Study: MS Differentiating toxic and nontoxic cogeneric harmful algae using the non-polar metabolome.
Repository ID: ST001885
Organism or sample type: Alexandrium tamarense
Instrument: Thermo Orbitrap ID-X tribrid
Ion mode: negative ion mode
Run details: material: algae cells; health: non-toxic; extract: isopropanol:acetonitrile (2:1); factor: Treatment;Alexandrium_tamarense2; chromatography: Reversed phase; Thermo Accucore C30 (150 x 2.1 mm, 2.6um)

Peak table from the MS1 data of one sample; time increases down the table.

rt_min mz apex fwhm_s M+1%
2.12 477.359 1.4e5 4 -
2.13 854.543 8.4e5 4 68
2.13 812.941 8.1e5 7 -
2.13 859.452 8.0e5 4 34
2.13 471.370 7.0e5 7 40
2.13 399.312 6.9e5 8 31
2.13 484.373 6.9e5 13 -
2.13 440.347 6.5e5 11 -
2.13 513.381 5.5e5 10 28
2.13 625.432 5.2e5 10 -
2.13 553.376 5.2e5 9 -
2.13 507.370 5.0e5 13 39
2.13 710.505 4.8e5 3 -
2.13 651.448 4.7e5 8 47
2.13 541.376 4.4e5 30 -
2.13 554.414 4.3e5 7 -
2.13 665.463 4.3e5 6 -
2.13 695.474 4.2e5 8 -
2.13 493.354 3.8e5 8 -
2.13 498.389 3.8e5 11 -
2.13 1087.494 3.7e5 2 58
2.13 613.432 3.6e5 14 64
2.13 711.469 3.5e5 9 -
2.13 667.443 3.5e5 6 41
2.13 623.416 3.4e5 12 47
2.13 593.405 3.3e5 10 -
2.13 582.409 3.1e5 10 -
2.13 725.484 3.0e5 7 51
2.13 684.433 2.9e5 4 -
2.13 769.511 2.5e5 13 -
2.13 367.231 2.4e5 6 -
2.13 1315.569 2.3e5 4 79
2.13 833.437 2.3e5 5 -
2.13 683.437 2.3e5 10 -
2.13 707.474 2.1e5 14 -
2.13 679.443 2.1e5 10 -
2.13 710.493 2.1e5 7 -
2.13 727.464 1.9e5 7 -
2.13 723.469 1.8e5 14 -
2.13 755.495 1.8e5 12 -
2.13 649.432 1.5e5 10 -
2.14 662.346 8.1e5 5 44
2.14 511.365 7.8e5 17 29
2.14 595.421 7.5e5 13 40
2.14 569.405 7.3e5 10 39
2.14 609.437 6.8e5 9 -
2.14 551.397 6.6e5 10 36
2.14 537.381 5.8e5 9 38
2.14 423.291 5.1e5 5 45
2.14 843.457 4.4e5 4 45
2.14 669.184 4.3e5 4 48
2.14 399.348 4.1e5 7 -
2.14 627.447 4.0e5 23 33
2.14 669.458 3.9e5 8 45
2.14 655.442 3.9e5 12 -
2.14 621.437 3.9e5 7 -
2.14 557.405 3.4e5 11 -
2.14 571.421 2.7e5 18 -
2.14 563.395 2.6e5 8 -
2.14 609.400 2.6e5 29 -
2.14 787.477 2.6e5 2 -
2.14 665.427 2.0e5 8 -
2.14 577.410 2.0e5 10 -
2.14 676.415 1.8e5 7 -
2.14 598.404 1.7e5 14 -
2.14 783.527 1.7e5 7 -
2.14 635.416 1.7e5 8 -
2.15 565.410 8.1e5 8 39
2.15 527.397 7.7e5 10 33
2.15 421.332 7.6e5 4 30
2.15 353.306 7.2e5 4 32
2.15 579.426 6.9e5 15 -
2.15 413.364 6.2e5 6 33
2.15 485.349 5.0e5 7 -
2.15 1305.710 4.7e5 3 101
2.15 521.386 4.3e5 11 -
2.15 681.458 3.7e5 12 50
2.15 386.270 3.5e5 3 -
2.15 654.467 3.0e5 16 -
2.15 697.453 3.0e5 9 -
2.15 729.404 2.8e5 8 -
2.15 748.366 2.4e5 4 -
2.15 954.501 2.3e5 7 -
2.15 499.201 2.2e5 4 -
2.15 615.447 2.1e5 10 -
2.15 751.500 2.1e5 12 -
2.16 581.405 7.2e5 14 -
2.16 639.388 6.6e5 3 40
2.16 719.257 6.5e5 4 -
2.16 755.419 5.8e5 5 52
2.16 854.491 4.8e5 4 59
2.16 679.479 4.8e5 6 44
2.16 683.474 4.3e5 8 -
2.16 585.437 4.0e5 9 -
2.16 753.411 3.8e5 4 38
2.16 637.432 3.7e5 14 36
2.16 693.458 3.6e5 7 -
2.16 607.421 3.4e5 9 -
2.16 705.404 3.3e5 7 -
2.16 657.458 2.4e5 19 -
2.16 683.510 2.3e5 4 -
2.16 767.495 2.0e5 15 -
2.16 529.412 1.9e5 7 -
2.16 696.477 1.9e5 14 -
2.16 703.388 1.9e5 6 -
2.16 699.505 1.6e5 7 -
2.16 685.453 1.6e5 11 -
2.16 867.583 1.6e5 4 -
2.16 699.469 1.6e5 14 -
2.16 823.558 1.6e5 5 -
2.16 677.463 1.6e5 3 -
2.16 663.448 1.6e5 12 -
2.17 681.296 8.3e5 3 53
2.17 425.364 7.3e5 13 30
2.17 879.479 4.4e5 6 57
2.17 868.459 4.4e5 3 -
2.17 505.354 2.4e5 3 -
2.17 626.435 2.0e5 14 -
2.17 797.542 1.9e5 17 -
2.18 1283.546 8.4e5 3 106
2.18 271.228 7.7e5 4 -
2.18 355.321 5.3e5 5 -
2.18 1055.467 5.1e5 3 90
2.18 475.268 4.7e5 4 -
2.18 501.267 4.6e5 4 -
2.18 558.192 3.1e5 3 -
2.18 972.511 2.8e5 6 -
2.18 723.399 2.7e5 3 -
2.18 548.382 2.6e5 2 -
2.18 413.339 2.4e5 4 -
2.18 497.294 2.4e5 5 -
2.18 564.345 2.3e5 6 -
2.18 737.485 2.3e5 12 -
2.18 500.405 2.1e5 12 -
2.18 543.428 2.1e5 14 -
2.18 877.463 1.9e5 2 -
2.18 449.268 1.5e5 4 -
2.19 755.426 7.7e5 3 41
2.19 379.252 6.4e5 3 -
2.19 367.264 5.4e5 4 -
2.19 173.436 3.5e5 14 -
2.19 583.315 3.3e5 4 -
2.19 721.177 3.2e5 4 -
2.19 1215.375 2.6e5 3 100
2.19 399.254 1.8e5 2 -
2.19 918.990 1.7e5 3 -
2.19 536.405 1.4e5 7 -
2.19 1261.381 6.2e5 3 120
2.19 562.323 5.4e5 3 -
2.19 989.512 3.1e5 5 73
2.19 1726.068 2.8e5 3 81
2.19 503.315 2.3e5 4 -
2.19 961.517 2.3e5 4 -
2.20 909.409 8.7e5 3 71
2.20 767.426 5.0e5 4 43
2.20 369.207 4.6e5 4 -
2.20 847.452 3.0e5 3 -
2.20 725.376 3.0e5 4 75
2.20 852.466 2.6e5 3 -
2.21 172.830 7.4e5 5 -
2.21 301.217 7.0e5 3 23
2.21 991.528 6.6e5 9 -
2.21 401.143 4.9e5 4 -
2.21 560.380 4.4e5 4 -
2.21 344.080 2.9e5 4 -
2.21 1023.068 2.4e5 2 -
2.21 427.380 2.4e5 5 -
2.21 573.419 2.2e5 4 -
2.21 299.099 2.2e5 7 -
2.21 703.338 1.5e5 3 -
2.22 168.836 7.9e5 5 -
2.22 708.888 5.5e5 4 -
2.22 1415.784 4.1e5 3 64
2.22 1011.985 3.0e5 3 -
2.22 491.375 2.2e5 9 -
2.23 489.278 6.0e5 4 -
2.23 563.343 4.5e5 3 -
2.23 483.300 4.0e5 6 -
2.23 172.832 3.4e5 5 -
2.23 174.829 2.9e5 5 -
2.23 1432.811 2.7e5 2 77
2.23 881.449 2.0e5 3 -
2.23 795.457 2.0e5 3 -
2.23 668.407 1.8e5 3 -
2.24 748.431 8.9e5 3 -
2.24 781.436 6.7e5 3 -
2.24 853.478 6.5e5 3 -
2.24 926.600 5.4e5 4 65
2.24 404.302 5.3e5 3 -
2.24 453.195 5.2e5 3 -
2.24 711.231 5.1e5 3 39
2.24 401.268 5.1e5 3 -
2.24 1756.114 4.9e5 2 77
2.24 394.273 4.5e5 3 -
2.24 956.516 4.2e5 7 52
2.24 657.404 4.2e5 2 -
2.24 747.289 4.2e5 4 58
2.24 818.542 3.7e5 3 -
2.24 1710.108 3.2e5 2 -
2.24 378.142 3.1e5 2 -
2.24 527.327 2.8e5 2 -
2.24 383.259 2.5e5 3 -
2.24 297.244 2.5e5 7 -
2.24 759.445 2.3e5 6 -
2.24 753.404 2.2e5 9 -
2.24 429.265 2.1e5 3 -
2.24 683.383 1.7e5 4 -
2.24 777.456 1.6e5 4 -
2.24 567.299 1.4e5 4 -
2.25 603.430 6.3e5 4 44
2.25 912.935 6.3e5 8 -
2.25 658.372 5.9e5 3 24
2.25 757.435 5.0e5 10 -
2.25 797.473 4.8e5 4 -
2.25 277.218 4.3e5 4 -
2.25 503.352 3.5e5 7 -
2.25 915.515 3.5e5 3 -
2.25 511.305 2.7e5 2 -
2.25 699.194 2.7e5 4 -
2.25 727.226 2.0e5 6 -
2.25 653.372 1.5e5 7 -
2.26 882.574 7.5e5 3 41
2.26 641.406 7.0e5 3 44
2.26 499.401 4.7e5 13 -
2.26 625.341 2.9e5 4 -
2.26 435.348 2.1e5 6 -
2.26 1665.958 1.4e5 3 -
2.27 723.417 5.3e5 3 -
2.27 992.531 4.7e5 9 -
2.27 1565.963 2.2e5 6 -
2.27 1465.969 1.9e5 8 -
2.27 974.585 1.7e5 3 -
2.27 627.357 1.7e5 3 -
2.28 552.332 8.1e5 6 33
2.28 544.296 6.6e5 3 -
2.28 384.312 5.6e5 4 -
2.28 1335.828 4.9e5 4 87
2.28 547.332 2.8e5 3 -
2.28 622.417 2.5e5 3 -
2.29 641.463 4.2e5 9 55
2.29 629.322 3.1e5 4 -
2.29 672.388 2.5e5 4 -
2.29 702.480 2.3e5 3 -
2.29 795.526 2.2e5 6 -
2.29 447.326 2.1e5 3 -
2.29 619.458 2.0e5 6 -
2.29 751.443 1.9e5 8 -
2.29 755.884 1.9e5 4 -
2.29 622.440 1.6e5 17 -
2.30 597.437 9.6e5 20 42
2.30 343.285 5.9e5 5 -
2.30 729.491 5.8e5 3 41
2.30 829.475 5.5e5 9 51
2.30 697.489 4.6e5 6 -
2.30 709.490 3.9e5 14 -
2.30 1017.543 3.1e5 5 85
2.30 825.573 2.8e5 4 -
2.30 285.244 2.6e5 4 -
2.30 707.474 2.6e5 6 -
2.30 755.532 2.4e5 6 -
2.30 505.391 2.3e5 4 -
2.30 569.348 2.0e5 3 -
2.30 749.521 2.0e5 10 -
2.30 691.479 1.9e5 7 -
2.31 377.282 7.3e5 3 -
2.31 582.445 6.6e5 5 -
2.31 447.297 6.1e5 3 -
2.31 524.360 4.8e5 5 -
2.31 827.459 4.8e5 7 52
2.31 593.346 4.7e5 3 -
2.31 669.494 4.6e5 5 -
2.31 725.521 4.0e5 12 53
2.31 667.515 3.9e5 7 -
2.31 761.461 3.6e5 3 -
2.31 409.263 3.6e5 3 -
2.31 594.445 3.5e5 5 -
2.31 630.383 3.4e5 3 -
2.31 655.388 2.9e5 9 -
2.31 668.482 2.9e5 9 -
2.31 897.533 2.5e5 5 -
2.31 571.457 2.4e5 9 -
2.31 471.333 2.3e5 4 -
2.31 765.516 2.2e5 8 -
2.31 325.275 2.2e5 14 -
2.31 855.559 2.1e5 6 -
2.31 550.421 2.1e5 8 -
2.31 373.296 2.0e5 3 -
2.31 680.482 2.0e5 6 -
2.31 763.537 1.9e5 6 -
2.31 681.404 1.9e5 5 -
2.31 642.503 1.8e5 4 -
2.31 823.558 1.8e5 7 -
2.31 741.552 1.8e5 6 -
2.31 694.498 1.7e5 10 -
2.31 663.448 1.4e5 3 -
2.31 611.452 7.9e5 14 -
2.31 655.473 7.7e5 2 53
2.31 555.426 7.2e5 7 -
2.31 599.452 6.1e5 5 32
2.31 425.306 5.5e5 3 -
2.31 655.338 5.5e5 3 -
2.31 535.402 5.2e5 4 -
2.31 627.484 4.9e5 6 -
2.31 739.536 4.3e5 6 -
2.31 502.376 4.0e5 3 -
2.31 519.370 2.6e5 3 -
2.31 777.552 2.5e5 4 -
2.31 517.368 2.2e5 9 -
2.31 564.434 2.1e5 6 -
2.31 671.474 2.0e5 18 -
2.31 437.268 2.0e5 3 -
2.31 636.456 1.9e5 6 -
2.31 160.974 1.8e5 5 -
2.31 159.979 1.7e5 5 -
2.31 685.489 1.6e5 6 -
2.31 837.573 1.5e5 4 -
2.31 1365.976 1.5e5 9 -
2.32 767.462 4.2e5 3 -
2.32 437.258 3.9e5 3 -
2.32 421.309 3.8e5 3 -
2.32 428.158 3.3e5 3 -
2.32 753.516 2.9e5 8 -
2.32 635.453 2.8e5 13 -
2.32 769.547 2.2e5 17 -
2.32 710.493 1.7e5 6 -
2.32 475.357 1.6e5 7 -
2.32 385.296 1.5e5 4 -
2.32 797.579 1.5e5 4 -
2.33 962.932 5.5e5 4 -
2.33 887.483 4.5e5 6 -
2.33 231.932 4.4e5 12 -
2.33 591.357 4.4e5 3 -
2.33 542.416 4.0e5 7 -
2.33 465.336 3.8e5 2 -
2.33 899.460 3.7e5 6 60
2.33 619.361 3.4e5 4 -
2.33 531.383 3.3e5 6 -
2.33 453.290 3.0e5 3 -
2.33 782.439 2.4e5 9 -
2.34 866.482 7.4e5 3 37
2.34 758.439 3.2e5 5 -
2.34 411.359 3.1e5 2 -
2.34 539.306 3.0e5 3 -
2.34 717.425 2.1e5 5 -
2.35 667.421 5.1e5 4 52
2.35 170.833 4.2e5 2 -
2.35 168.836 2.9e5 2 -
2.36 954.631 3.2e5 2 -
2.36 895.544 3.2e5 9 -
2.37 489.372 3.3e5 2 -
2.37 403.267 2.1e5 2 -
2.38 871.486 6.1e5 8 66
2.38 377.268 4.7e5 7 -
2.38 613.468 3.0e5 14 -
2.39 625.468 8.8e5 14 47
2.39 349.241 8.4e5 5 -
2.39 909.481 7.1e5 3 45
2.39 327.290 6.2e5 4 -
2.39 697.526 5.8e5 7 -
2.39 570.445 5.2e5 6 -
2.39 669.377 5.1e5 5 -
2.39 497.349 5.1e5 6 -
2.39 441.395 5.0e5 7 -
2.39 759.451 4.9e5 4 -
2.39 641.499 4.8e5 11 -
2.39 638.472 4.4e5 6 -
2.39 383.353 4.4e5 7 -
2.39 723.505 4.3e5 7 -
2.39 737.521 4.2e5 12 -
2.39 795.563 4.1e5 5 -
2.39 421.275 4.0e5 3 -
2.39 585.473 3.6e5 6 -
2.39 735.542 3.6e5 7 -
2.39 612.456 3.5e5 12 -
2.39 837.548 3.2e5 7 -
2.39 809.579 3.1e5 7 -
2.39 823.453 2.8e5 2 -
2.39 908.513 2.7e5 4 -
2.39 507.370 2.5e5 4 -
2.40 651.484 9.6e5 6 38
2.40 479.375 8.6e5 4 39
2.40 297.244 8.5e5 4 -
2.40 695.510 8.5e5 7 38
2.40 541.449 8.4e5 7 41
2.40 623.452 8.1e5 5 36
2.40 681.494 7.7e5 7 53
2.40 607.458 7.3e5 13 47
2.40 597.473 7.2e5 12 48
2.40 969.504 7.2e5 3 47
2.40 635.489 7.1e5 6 -
2.40 455.302 7.0e5 2 -
2.40 454.362 6.9e5 4 -
2.40 593.442 6.8e5 6 52
2.40 653.463 6.5e5 4 -
2.40 765.446 6.3e5 3 -
2.40 649.505 6.0e5 6 -
2.40 669.437 5.8e5 3 53
2.40 565.410 5.6e5 4 -
2.40 443.302 5.5e5 3 -
2.40 787.477 5.5e5 4 -
